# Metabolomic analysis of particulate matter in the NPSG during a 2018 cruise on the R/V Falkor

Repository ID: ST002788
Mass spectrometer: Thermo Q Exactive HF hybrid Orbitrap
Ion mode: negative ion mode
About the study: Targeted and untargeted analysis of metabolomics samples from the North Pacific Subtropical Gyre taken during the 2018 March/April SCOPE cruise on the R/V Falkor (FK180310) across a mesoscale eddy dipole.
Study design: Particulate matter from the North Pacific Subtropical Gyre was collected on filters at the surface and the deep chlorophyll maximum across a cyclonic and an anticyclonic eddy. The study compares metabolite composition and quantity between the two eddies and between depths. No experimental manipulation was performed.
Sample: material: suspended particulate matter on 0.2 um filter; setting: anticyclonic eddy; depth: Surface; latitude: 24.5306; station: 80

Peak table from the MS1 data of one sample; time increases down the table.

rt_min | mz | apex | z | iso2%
12.22 | 166.061 | 1.2e5 | - | -
12.22 | 189.040 | 8.2e4 | - | -
12.23 | 185.082 | 1.9e5 | - | -
12.23 | 133.040 | 1.8e5 | - | -
12.23 | 155.070 | 7.7e4 | - | -
12.25 | 171.067 | 5.7e5 | - | -
12.25 | 65.997 | 5.5e5 | - | -
12.25 | 110.035 | 5.5e5 | - | -
12.25 | 107.024 | 5.4e5 | - | -
12.25 | 163.062 | 5.3e5 | - | -
12.25 | 118.040 | 5.1e5 | - | -
12.25 | 130.040 | 5.1e5 | - | -
12.25 | 81.045 | 5.1e5 | - | -
12.25 | 150.066 | 5.0e5 | - | -
12.25 | 159.067 | 4.8e5 | - | -
12.25 | 133.051 | 4.7e5 | - | -
12.25 | 123.055 | 4.5e5 | - | -
12.25 | 175.062 | 4.5e5 | - | -
12.25 | 95.024 | 4.5e5 | - | -
12.25 | 86.024 | 4.5e5 | - | -
12.25 | 189.078 | 4.4e5 | - | -
12.25 | 138.066 | 4.3e5 | - | -
12.25 | 124.051 | 4.0e5 | - | -
12.25 | 108.019 | 4.0e5 | - | -
12.25 | 111.055 | 3.9e5 | - | -
12.25 | 93.008 | 3.7e5 | - | -
12.25 | 186.078 | 3.6e5 | - | -
12.25 | 162.066 | 3.5e5 | - | -
12.25 | 147.067 | 3.2e5 | - | -
12.25 | 149.046 | 3.1e5 | - | -
12.25 | 198.078 | 3.0e5 | - | -
12.25 | 177.077 | 3.0e5 | - | -
12.25 | 121.040 | 3.0e5 | - | -
12.25 | 111.019 | 2.6e5 | - | -
12.25 | 97.040 | 2.6e5 | - | -
12.25 | 125.035 | 2.4e5 | - | -
12.25 | 90.009 | 2.3e5 | - | -
12.25 | 114.019 | 2.2e5 | - | -
12.25 | 190.073 | 2.1e5 | - | -
12.25 | 96.056 | 1.9e5 | - | -
12.25 | 94.913 | 1.9e5 | - | -
12.25 | 172.062 | 1.9e5 | - | -
12.25 | 160.051 | 1.9e5 | - | -
12.25 | 187.062 | 1.8e5 | - | -
12.25 | 74.024 | 1.8e5 | - | -
12.25 | 202.073 | 1.7e5 | - | -
12.25 | 201.077 | 1.7e5 | - | -
12.25 | 146.035 | 1.6e5 | - | -
12.25 | 144.056 | 1.5e5 | - | -
12.25 | 137.035 | 1.5e5 | - | -
12.25 | 96.008 | 1.5e5 | - | -
12.25 | 119.024 | 1.4e5 | - | -
12.25 | 100.039 | 1.2e5 | - | -
12.25 | 216.089 | 1.2e5 | - | -
12.25 | 150.030 | 1.1e5 | - | -
12.28 | 61.017 | 5.1e5 | - | -
12.28 | 256.947 | 1.6e5 | - | -
12.29 | 125.899 | 1.2e5 | - | -
12.34 | 60.974 | 1.6e5 | - | -
12.37 | 94.029 | 1.2e5 | - | -
12.37 | 100.039 | 1.1e5 | - | -
12.39 | 60.869 | 4.3e5 | - | -
12.39 | 149.046 | 1.9e5 | - | -
12.39 | 233.103 | 9.5e4 | - | -
12.39 | 245.103 | 7.4e4 | - | -
12.42 | 65.997 | 4.3e5 | - | -
12.42 | 82.040 | 3.9e5 | - | -
12.42 | 122.035 | 3.8e5 | - | -
12.42 | 108.019 | 3.8e5 | - | -
12.42 | 110.035 | 3.7e5 | - | -
12.42 | 107.024 | 3.6e5 | - | -
12.42 | 133.051 | 3.3e5 | - | -
12.42 | 125.035 | 3.3e5 | - | -
12.42 | 98.024 | 3.0e5 | - | -
12.42 | 173.082 | 2.7e5 | - | -
12.42 | 99.019 | 2.3e5 | - | -
12.42 | 111.019 | 1.9e5 | - | -
12.42 | 146.071 | 1.8e5 | - | -
12.42 | 152.046 | 1.7e5 | - | -
12.42 | 202.073 | 1.7e5 | - | -
12.42 | 119.024 | 1.6e5 | - | -
12.42 | 134.071 | 1.6e5 | - | -
12.42 | 114.019 | 1.5e5 | - | -
12.42 | 166.061 | 1.5e5 | - | -
12.42 | 219.087 | 1.2e5 | - | -
12.42 | 96.911 | 1.1e5 | - | -
12.42 | 200.094 | 1.1e5 | - | -
12.42 | 213.073 | 1.0e5 | - | -
12.45 | 295.067 | 1.1e5 | - | -
12.46 | 172.976 | 2.2e5 | - | -
12.46 | 191.056 | 1.5e5 | - | -
12.46 | 187.097 | 1.2e5 | - | -
12.48 | 60.869 | 5.2e5 | - | -
12.51 | 61.002 | 5.5e5 | - | -
12.51 | 125.899 | 1.8e5 | - | -
12.51 | 157.015 | 1.2e5 | - | -
12.54 | 101.034 | 1.1e5 | - | -
12.55 | 60.869 | 5.7e5 | - | -
12.55 | 333.156 | 1.2e5 | - | -
12.55 | 113.060 | 1.0e5 | - | -
